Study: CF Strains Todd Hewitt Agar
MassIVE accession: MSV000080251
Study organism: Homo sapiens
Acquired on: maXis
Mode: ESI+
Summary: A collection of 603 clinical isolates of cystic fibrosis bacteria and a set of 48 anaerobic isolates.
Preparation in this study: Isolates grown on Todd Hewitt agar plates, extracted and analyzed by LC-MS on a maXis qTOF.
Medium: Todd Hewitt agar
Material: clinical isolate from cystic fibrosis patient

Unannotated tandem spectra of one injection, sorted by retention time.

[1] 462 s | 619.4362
(133.895,12) (194.119,14) (197.083,14) (208.057,12) (209.128,11)
(213.006,10) (213.120,11) (242.298,17) (248.010,13) (267.075,12)
(267.140,13) (286.135,16) (288.933,12) (293.172,10) (306.163,11)
(309.256,13) (314.099,11) (318.046,11) (321.291,11) (326.307,11)
(327.255,11) (343.918,14) (351.253,11) (365.124,12) (369.211,10)
(413.324,10) (443.120,12) (447.255,10) (450.115,15) (488.332,11)
(500.292,12) (542.646,12) (558.012,11) (573.354,12) (617.412,16)
(619.436,100)

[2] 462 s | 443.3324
(96.957,11) (100.969,13) (113.094,12) (149.012,13) (151.921,12)
(153.124,11) (165.088,52) (166.088,11) (166.975,13) (172.988,14)
(175.005,13) (176.119,13) (181.118,18) (216.096,15) (221.151,11)
(224.960,14) (226.143,10) (232.037,15) (235.051,15) (279.121,11)
(283.261,12) (284.263,15) (301.205,10) (309.228,10) (310.995,10)
(320.807,11) (340.321,10) (341.317,12) (356.214,12) (386.221,12)
(399.243,12) (401.878,13) (403.270,14) (420.321,12) (427.990,10)
(443.333,100)

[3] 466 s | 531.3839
(77.035,10) (112.989,10) (135.006,8) (136.084,8) (140.906,8)
(143.121,9) (182.140,9) (184.093,7) (189.130,7) (197.119,9)
(206.114,8) (212.140,7) (216.134,13) (217.193,8) (218.866,8)
(219.060,10) (220.133,13) (233.961,8) (239.146,10) (259.290,9)
(260.131,8) (262.871,7) (320.202,7) (325.729,10) (348.928,9)
(361.154,7) (379.399,7) (381.104,8) (431.104,7) (468.252,7)
(468.299,7) (471.229,8) (472.231,7) (474.337,8) (528.482,7)
(531.385,100)

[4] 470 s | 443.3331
(84.099,4) (113.020,6) (118.970,5) (124.120,5) (131.004,8)
(135.131,5) (136.921,4) (149.014,6) (149.923,4) (165.054,6)
(165.092,6) (179.856,6) (181.122,6) (194.113,5) (201.240,5)
(207.020,5) (208.131,7) (211.246,5) (217.099,4) (225.029,5)
(226.143,5) (227.142,4) (253.190,4) (259.056,4) (278.974,5)
(279.161,5) (283.259,6) (296.162,4) (299.255,6) (299.341,4)
(303.185,4) (303.261,5) (334.273,5) (399.217,5) (408.316,5)
(443.336,100)

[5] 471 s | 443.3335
(94.066,6) (95.085,7) (102.087,7) (116.069,10) (122.106,7)
(124.938,6) (139.076,6) (149.099,8) (163.116,8) (181.123,7)
(187.071,8) (191.106,7) (194.102,7) (206.963,8) (208.128,8)
(210.138,10) (215.074,7) (226.146,10) (227.146,8) (237.125,8)
(249.216,6) (253.177,6) (253.250,6) (256.990,6) (269.132,8)
(279.147,6) (283.264,6) (299.232,8) (333.288,6) (340.324,7)
(341.328,7) (381.217,9) (400.238,6) (406.887,7) (439.182,7)
(443.332,100)

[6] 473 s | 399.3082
(110.108,9) (116.073,7) (124.870,3) (133.034,6) (135.084,5)
(147.113,5) (149.870,5) (169.086,8) (182.924,7) (196.929,5)
(251.103,8) (260.934,6) (267.744,5) (267.946,6) (268.024,5)
(283.257,7) (287.030,6) (291.205,5) (309.276,5) (330.178,5)
(345.080,6) (355.217,5) (381.147,6) (396.002,3) (396.865,4)
(397.234,6) (399.306,100)

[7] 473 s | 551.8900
(83.085,41) (89.059,37) (115.088,38) (117.090,34) (133.082,34)
(140.901,33) (147.139,45) (157.107,35) (171.143,30) (172.142,34)
(175.136,38) (182.121,37) (186.123,96) (193.026,33) (215.141,31)
(221.136,46) (222.131,31) (244.166,59) (264.181,32) (288.177,33)
(290.222,32) (309.287,34) (322.158,33) (329.914,34) (357.186,35)
(358.183,31) (383.198,69) (407.274,100) (447.290,72) (447.806,32)
(448.298,33) (461.168,34) (493.326,37) (548.326,33) (549.320,94)
(549.381,33)

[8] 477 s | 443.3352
(107.086,11) (114.058,10) (123.123,12) (133.075,9) (135.004,6)
(139.083,10) (147.118,9) (148.081,6) (163.104,11) (176.037,8)
(177.088,10) (182.945,9) (186.148,9) (192.960,10) (203.078,8)
(212.036,6) (217.041,7) (220.165,9) (226.143,9) (227.175,7)
(283.258,7) (324.327,11) (335.200,10) (343.277,7) (357.221,7)
(370.989,9) (395.998,9) (396.263,9) (407.265,7) (407.313,6)
(428.735,12) (429.690,9) (432.389,13) (440.354,7) (441.302,8)
(443.332,100)

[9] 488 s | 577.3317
(104.993,16) (106.074,10) (117.091,6) (128.957,6) (133.082,6)
(137.102,8) (164.942,8) (175.147,9) (181.124,6) (206.131,8)
(210.149,6) (215.098,8) (221.953,6) (223.957,6) (233.111,18)
(234.107,6) (241.288,6) (270.974,6) (289.160,7) (315.012,6)
(329.132,6) (352.181,6) (354.322,7) (379.169,100) (380.172,34)
(381.172,15) (402.664,7) (407.200,31) (408.214,6) (410.214,8)
(461.279,6) (464.247,7) (467.297,7) (523.480,6) (575.410,24)
(577.334,27)

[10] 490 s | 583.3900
(80.948,8) (117.090,15) (121.098,7) (131.003,9) (174.120,9)
(175.128,15) (202.888,7) (209.019,8) (215.147,11) (217.129,10)
(233.174,12) (244.165,9) (273.181,8) (284.085,10) (291.220,9)
(295.099,10) (304.114,8) (309.962,8) (313.198,8) (340.177,9)
(356.031,8) (367.232,8) (379.213,8) (389.242,9) (407.148,9)
(409.221,8) (411.295,7) (413.317,9) (428.113,8) (503.317,13)
(526.314,8) (531.746,10) (581.274,10) (581.317,9) (581.351,8)
(583.393,100)

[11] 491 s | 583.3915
(117.090,14) (118.113,12) (136.071,10) (157.101,13) (175.128,13)
(186.128,36) (206.135,13) (207.097,15) (215.147,11) (233.171,15)
(244.159,14) (251.154,11) (273.161,13) (285.094,13) (332.210,11)
(334.157,18) (336.220,10) (339.176,10) (389.250,14) (390.271,11)
(410.211,10) (429.289,16) (447.277,20) (489.251,12) (503.312,16)
(505.338,10) (517.074,15) (523.431,10) (527.222,10) (539.332,12)
(540.995,12) (541.221,10) (543.045,10) (569.188,12) (580.326,10)
(583.388,100)

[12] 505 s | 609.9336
(95.085,60) (108.082,72) (112.086,31) (115.073,36) (117.092,76)
(133.089,43) (138.091,49) (146.112,32) (157.104,75) (169.042,26)
(175.127,35) (186.129,100) (188.071,30) (193.035,30) (215.171,32)
(233.180,29) (242.843,43) (242.868,39) (244.844,30) (265.100,30)
(282.970,27) (288.194,29) (331.726,41) (332.146,29) (349.129,29)
(349.255,27) (352.973,28) (353.272,50) (361.260,38) (371.235,45)
(436.865,26) (521.631,30) (552.382,37) (553.386,26) (562.374,28)
(564.299,28)

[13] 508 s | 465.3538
(80.950,13) (113.092,11) (121.873,8) (134.999,12) (154.095,11)
(185.097,13) (201.128,11) (220.056,9) (226.068,5) (231.063,13)
(245.004,10) (246.990,10) (251.128,13) (283.261,13) (289.156,8)
(289.907,7) (298.819,14) (312.301,11) (353.235,9) (354.228,6)
(355.948,8) (366.679,6) (366.721,10) (369.310,11) (381.128,7)
(444.854,7) (450.802,6) (458.215,6) (463.327,10) (463.391,11)
(465.353,100)

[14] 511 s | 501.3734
(110.066,11) (149.072,10) (152.077,6) (157.082,6) (158.987,6)
(162.997,6) (167.070,9) (169.052,8) (185.888,6) (197.079,8)
(199.097,5) (211.093,9) (213.075,14) (221.074,6) (223.060,6)
(223.115,9) (225.148,5) (257.060,5) (283.264,9) (331.208,5)
(383.296,7) (389.254,7) (390.176,6) (442.211,10) (444.111,5)
(456.326,7) (457.359,7) (458.261,7) (458.290,6) (465.352,6)
(466.369,10) (481.084,6) (483.743,8) (499.278,8) (499.367,6)
(501.373,100)

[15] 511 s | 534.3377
(113.014,13) (113.130,13) (121.097,12) (123.083,9) (133.086,11)
(143.083,10) (158.026,12) (184.133,10) (207.128,8) (232.106,10)
(233.104,11) (236.097,12) (260.132,9) (278.174,9) (279.150,9)
(282.284,8) (305.168,8) (326.173,12) (347.129,10) (351.148,8)
(363.170,8) (371.314,12) (375.259,9) (381.154,9) (408.344,10)
(422.214,34) (423.170,11) (423.215,12) (424.224,14) (465.352,8)
(475.303,18) (478.315,12) (479.272,10) (497.274,14) (531.376,10)
(534.336,100)

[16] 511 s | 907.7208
(203.120,10) (253.145,6) (325.319,10) (345.065,7) (449.321,7)
(463.561,6) (464.019,7) (465.352,100) (466.351,20) (467.368,16)
(468.651,6) (493.264,8) (496.337,7) (507.314,6) (508.340,6)
(534.335,8) (599.209,8) (638.284,8) (665.411,6) (679.406,21)
(679.488,6) (680.421,18) (682.440,9) (683.318,8) (709.347,9)
(739.387,8) (767.471,7) (806.951,7) (839.950,6) (853.004,10)
(904.442,17) (904.487,11) (904.592,7) (904.763,8) (905.495,7)
(905.645,7)

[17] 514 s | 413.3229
(80.952,7) (84.078,15) (87.043,7) (95.086,8) (98.987,6)
(109.097,7) (119.044,9) (129.101,7) (130.083,8) (133.038,8)
(138.135,7) (165.085,6) (184.887,5) (198.164,5) (205.123,6)
(212.016,6) (225.107,7) (258.050,5) (259.223,6) (278.978,6)
(297.059,6) (299.258,12) (300.261,5) (301.119,12) (301.264,5)
(327.079,6) (328.073,5) (328.145,7) (336.322,7) (341.813,6)
(343.373,7) (357.153,7) (369.219,6) (373.175,7) (411.275,5)
(413.322,100)

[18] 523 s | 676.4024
(179.100,11) (206.226,11) (231.063,10) (254.248,10) (259.146,12)
(260.163,11) (262.153,11) (267.123,14) (280.058,12) (291.229,11)
(301.347,10) (306.166,20) (324.186,15) (343.134,12) (348.264,11)
(360.150,12) (362.315,10) (375.048,15) (381.148,11) (403.243,10)
(404.306,10) (407.269,12) (424.182,10) (429.200,17) (451.673,11)
(479.251,10) (556.342,11) (558.309,11) (607.370,12) (608.758,10)
(616.387,15) (618.463,11) (620.675,13) (640.377,10) (674.376,12)
(676.400,100)

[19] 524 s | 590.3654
(93.066,8) (148.106,7) (171.108,8) (174.128,8) (188.139,7)
(200.125,7) (205.080,8) (207.138,8) (216.099,8) (216.138,10)
(232.152,8) (234.153,9) (235.150,8) (236.143,11) (244.135,7)
(262.145,36) (280.152,14) (284.236,10) (289.332,8) (335.255,8)
(358.193,12) (414.255,7) (418.222,22) (457.181,8) (470.316,17)
(474.283,12) (478.235,9) (479.242,14) (506.769,9) (529.361,9)
(530.349,28) (531.357,10) (532.362,9) (576.076,8) (588.355,9)
(590.364,100)

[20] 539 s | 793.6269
(81.017,21) (120.080,28) (124.036,15) (166.083,15) (178.119,18)
(206.154,18) (220.168,26) (221.174,70) (222.182,25) (236.162,16)
(240.008,15) (249.129,15) (250.179,100) (251.182,26) (266.170,37)
(288.251,14) (318.153,15) (341.133,14) (368.940,18) (399.252,14)
(405.309,14) (407.312,15) (408.310,23) (458.721,14) (463.296,15)
(476.183,14) (504.230,15) (606.473,14) (607.395,23) (626.352,14)
(651.284,23) (653.278,16) (731.474,17) (734.468,17) (790.470,19)
(790.575,17)

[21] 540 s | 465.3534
(80.946,24) (92.049,12) (154.080,12) (155.093,11) (157.070,14)
(157.095,10) (161.135,10) (163.041,9) (163.147,10) (163.900,8)
(176.077,8) (186.987,11) (188.112,9) (190.121,11) (216.959,9)
(219.078,13) (232.134,11) (232.865,7) (250.140,11) (259.239,9)
(262.791,8) (293.145,8) (298.153,7) (305.193,10) (306.208,8)
(353.224,25) (354.226,21) (378.335,11) (390.311,8) (395.215,7)
(415.320,7) (429.402,14) (463.246,12) (463.290,11) (463.335,9)
(465.356,100)

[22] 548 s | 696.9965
(80.948,34) (117.087,84) (157.104,41) (175.134,59) (181.111,39)
(186.125,85) (215.142,100) (233.101,36) (233.180,56) (244.165,47)
(262.153,32) (279.204,30) (288.154,33) (302.208,34) (332.161,39)
(333.213,34) (335.168,59) (352.173,74) (353.181,75) (371.147,31)
(405.290,37) (446.743,34) (461.303,33) (487.314,48) (501.347,31)
(505.339,53) (529.118,30) (533.012,32) (553.501,33) (557.712,30)
(562.384,34) (575.118,30) (582.233,31) (693.408,66) (694.441,35)
(694.570,31)

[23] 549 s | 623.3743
(101.065,13) (117.069,13) (123.119,19) (175.034,11) (180.128,14)
(195.093,12) (198.952,11) (219.067,14) (221.081,11) (238.087,15)
(239.097,13) (306.135,13) (313.173,11) (322.180,12) (340.180,19)
(340.213,17) (344.181,14) (381.294,18) (393.223,15) (409.285,15)
(411.928,12) (421.242,12) (421.269,16) (423.213,14) (452.814,15)
(485.289,15) (495.316,15) (511.259,13) (520.824,14) (521.396,27)
(521.432,13) (522.383,20) (564.337,12) (621.360,30) (621.455,12)
(623.379,100)

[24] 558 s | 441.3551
(93.076,9) (105.075,13) (107.084,11) (125.025,9) (137.056,9)
(153.090,13) (167.030,12) (184.887,6) (195.079,8) (216.193,12)
(216.924,9) (217.132,12) (224.151,10) (249.217,9) (265.133,11)
(295.222,9) (299.119,6) (314.956,11) (328.195,9) (329.194,4)
(330.020,6) (355.334,6) (363.334,10) (367.186,15) (389.291,7)
(391.109,6) (439.315,12) (439.358,8) (439.421,8) (441.354,100)

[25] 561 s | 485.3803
(118.082,11) (134.058,10) (157.078,9) (166.988,6) (168.069,5)
(169.101,8) (174.997,8) (184.886,9) (213.114,6) (225.071,5)
(226.074,5) (228.228,11) (243.221,9) (256.236,7) (256.258,9)
(261.012,8) (261.169,5) (265.069,10) (283.927,4) (286.845,6)
(329.171,4) (373.210,7) (398.165,9) (411.359,5) (427.324,4)
(447.335,4) (448.341,6) (476.322,10) (481.224,5) (483.379,7)
(485.382,100)

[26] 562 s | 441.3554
(89.054,10) (114.090,7) (123.117,10) (125.052,7) (129.074,6)
(135.078,9) (146.911,9) (148.971,9) (157.085,12) (162.909,6)
(165.055,9) (173.093,8) (174.125,8) (177.160,8) (184.892,7)
(191.115,4) (221.880,7) (242.249,6) (251.100,10) (275.051,9)
(277.211,6) (285.242,5) (302.131,6) (328.197,10) (329.190,7)
(354.652,7) (361.283,4) (396.137,6) (439.333,6) (441.355,100)

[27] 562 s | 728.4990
(58.933,12) (78.904,15) (105.114,15) (175.130,12) (186.121,13)
(215.144,14) (233.175,19) (244.168,16) (255.162,13) (263.123,11)
(273.196,17) (286.829,13) (291.221,13) (295.871,14) (309.095,12)
(311.116,21) (313.212,12) (315.302,12) (336.064,14) (358.771,14)
(360.761,17) (366.143,12) (421.244,13) (441.193,15) (552.505,17)
(588.471,12) (589.518,15) (621.438,20) (683.793,12) (685.436,99)
(686.434,100) (686.572,12) (687.446,39) (725.493,12) (726.502,14)
(728.491,69)

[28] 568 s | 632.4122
(162.052,5) (169.047,6) (175.128,6) (177.049,5) (189.089,6)
(209.082,9) (239.143,6) (240.137,6) (244.131,6) (249.113,9)
(262.148,12) (266.139,12) (267.150,7) (269.097,6) (289.207,7)
(290.137,7) (293.171,25) (294.179,9) (295.147,6) (307.152,6)
(308.151,21) (310.148,6) (326.188,5) (345.166,6) (438.253,6)
(460.266,20) (461.327,6) (516.330,8) (517.328,7) (518.279,6)
(572.394,16) (573.394,11) (576.343,6) (599.892,6) (630.400,17)
(632.412,100)

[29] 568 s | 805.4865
(115.960,10) (148.060,11) (177.081,11) (205.123,12) (247.860,11)
(264.224,11) (279.114,12) (316.701,10) (360.178,10) (383.164,11)
(384.208,13) (415.173,100) (416.187,16) (443.200,11) (471.238,69)
(472.249,40) (472.802,10) (473.236,21) (527.302,53) (528.309,36)
(550.548,11) (552.485,13) (563.228,19) (564.233,11) (581.240,17)
(582.241,13) (583.239,12) (629.547,12) (675.367,24) (676.333,11)
(731.346,12) (731.413,18) (744.565,12) (792.354,11) (803.467,20)
(805.485,12)

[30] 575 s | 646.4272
(57.067,6) (150.098,5) (205.085,7) (206.091,6) (207.094,6)
(216.104,10) (219.098,6) (223.094,9) (234.150,22) (241.101,16)
(246.151,7) (256.910,7) (278.135,7) (280.156,6) (281.157,8)
(283.121,12) (306.168,7) (362.223,5) (391.208,8) (407.200,6)
(474.279,13) (475.282,5) (477.244,6) (516.334,6) (530.339,6)
(534.302,10) (535.299,7) (535.319,7) (551.788,5) (584.393,10)
(586.412,14) (587.399,9) (588.398,7) (590.413,6) (644.414,16)
(646.430,100)

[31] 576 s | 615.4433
(60.890,17) (86.094,17) (87.043,14) (162.908,10) (163.109,10)
(177.086,12) (177.115,19) (178.897,15) (185.084,14) (225.113,12)
(233.134,17) (242.137,11) (243.203,14) (243.839,16) (284.809,11)
(340.961,14) (356.079,14) (377.249,11) (387.178,11) (401.022,13)
(413.207,11) (431.005,12) (494.347,13) (494.400,16) (498.355,10)
(505.298,12) (506.357,10) (560.400,20) (561.370,16) (575.579,16)
(580.521,12) (587.342,15) (613.065,11) (613.330,10) (613.381,13)
(615.440,100)

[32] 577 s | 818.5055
(162.916,15) (184.106,15) (193.085,17) (193.118,14) (215.100,13)
(248.166,13) (287.182,12) (318.164,12) (343.159,14) (354.730,14)
(392.198,13) (393.143,13) (395.168,12) (400.728,14) (421.280,13)
(425.419,16) (443.279,15) (460.261,12) (467.276,14) (500.425,14)
(550.272,20) (551.509,13) (577.570,12) (647.418,12) (653.451,12)
(676.622,13) (685.435,12) (686.441,25) (705.340,12) (708.961,13)
(731.270,15) (758.492,15) (759.490,20) (782.458,13) (816.487,42)
(818.504,100)

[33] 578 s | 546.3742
(137.063,20) (138.053,9) (153.092,9) (160.119,9) (161.054,10)
(164.812,11) (171.142,11) (175.104,10) (181.044,22) (183.066,27)
(193.195,13) (194.116,9) (194.135,11) (195.095,10) (201.075,9)
(222.112,36) (225.074,16) (241.126,9) (260.132,11) (288.119,9)
(293.172,100) (293.227,11) (294.174,35) (308.082,9) (322.125,20)
(391.287,26) (392.278,9) (434.247,32) (435.245,16) (436.250,10)
(437.211,14) (489.431,10) (490.372,9) (544.345,22) (544.390,9)
(546.378,63)

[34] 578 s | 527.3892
(125.094,8) (141.078,9) (149.135,10) (151.064,12) (157.082,8)
(164.116,9) (165.054,10) (167.068,13) (183.077,12) (184.885,9)
(185.086,10) (199.150,10) (201.122,7) (217.081,7) (222.119,11)
(223.104,11) (228.165,11) (229.148,7) (233.155,7) (234.928,11)
(244.112,8) (249.182,8) (283.271,7) (284.279,11) (304.963,8)
(307.688,8) (330.286,7) (383.339,8) (428.166,12) (443.178,10)
(482.258,8) (487.335,6) (525.336,8) (525.408,10) (525.606,11)
(527.389,100)

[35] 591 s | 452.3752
(95.082,4) (109.101,3) (135.112,6) (137.093,7) (137.883,4)
(138.126,3) (149.887,3) (150.092,4) (155.103,4) (164.114,5)
(171.008,9) (176.064,4) (178.943,5) (189.017,8) (190.020,4)
(192.100,5) (207.023,4) (210.114,5) (215.142,4) (218.276,4)
(222.994,3) (261.259,3) (301.141,48) (302.145,7) (303.151,3)
(324.199,4) (359.373,3) (407.965,4) (413.143,3) (413.267,100)
(414.267,17) (414.324,6) (415.284,3) (417.003,4) (433.382,3)
(450.208,3)

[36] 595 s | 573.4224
(82.063,6) (177.088,11) (192.105,6) (193.119,17) (195.101,6)
(202.126,11) (202.164,6) (205.088,6) (211.096,9) (219.107,7)
(221.046,8) (221.080,7) (223.063,6) (230.115,8) (239.048,6)
(247.102,15) (248.085,13) (248.129,11) (249.130,11) (260.203,6)
(266.140,16) (267.136,6) (306.215,11) (309.202,7) (331.236,10)
(353.223,6) (361.214,6) (377.238,12) (401.265,8) (460.262,18)
(461.293,27) (462.319,12) (512.368,10) (513.384,7) (515.391,7)
(573.424,100)

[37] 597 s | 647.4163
(83.087,12) (95.085,13) (129.072,12) (147.118,12) (165.090,12)
(175.134,17) (197.113,13) (235.129,20) (253.142,12) (263.135,18)
(269.823,11) (281.142,18) (282.153,12) (295.225,15) (311.097,13)
(343.049,11) (379.279,11) (383.289,11) (394.267,12) (409.192,12)
(418.254,15) (429.290,13) (437.281,11) (475.258,12) (481.324,12)
(501.596,15) (538.345,13) (560.386,14) (578.349,12) (584.388,12)
(586.397,12) (587.397,16) (594.383,15) (644.427,19) (645.498,17)
(647.417,100)

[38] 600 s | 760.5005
(115.073,11) (179.140,13) (185.136,9) (189.108,10) (190.903,10)
(198.859,12) (199.151,11) (233.171,10) (254.143,10) (263.097,28)
(283.116,10) (284.839,10) (290.192,12) (293.167,16) (296.118,12)
(320.150,10) (324.210,10) (378.231,10) (379.187,10) (426.741,10)
(464.749,11) (548.651,24) (578.336,9) (590.362,10) (602.466,11)
(639.477,9) (646.696,10) (684.454,11) (700.474,11) (756.564,10)
(757.483,16) (757.531,11) (758.041,10) (758.487,19) (758.536,12)
(760.493,100)

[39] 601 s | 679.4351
(83.083,10) (153.055,10) (175.081,11) (175.133,10) (193.085,14)
(207.132,12) (237.078,12) (239.093,19) (257.105,12) (284.869,12)
(295.186,10) (306.166,10) (332.157,13) (363.344,12) (367.208,14)
(393.175,11) (423.279,26) (477.317,25) (477.365,11) (490.245,11)
(535.313,11) (537.487,29) (538.490,11) (567.305,24) (577.466,12)
(598.412,11) (599.390,12) (607.379,12) (617.400,17) (619.415,11)
(638.466,11) (642.294,10) (675.113,12) (676.460,12) (677.412,48)
(679.436,100)

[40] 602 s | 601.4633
(91.067,8) (117.091,7) (124.111,7) (141.066,7) (184.889,6)
(186.086,6) (219.116,9) (221.042,6) (223.106,6) (228.994,7)
(232.985,7) (237.105,6) (276.183,7) (284.812,6) (301.139,5)
(303.992,8) (331.197,6) (342.769,6) (343.770,6) (353.323,6)
(372.986,6) (373.155,7) (399.230,7) (421.251,6) (422.262,6)
(429.829,8) (437.197,6) (467.404,6) (487.269,7) (492.276,7)
(562.373,7) (593.636,6) (599.346,6) (599.414,10) (599.481,8)
(601.464,100)
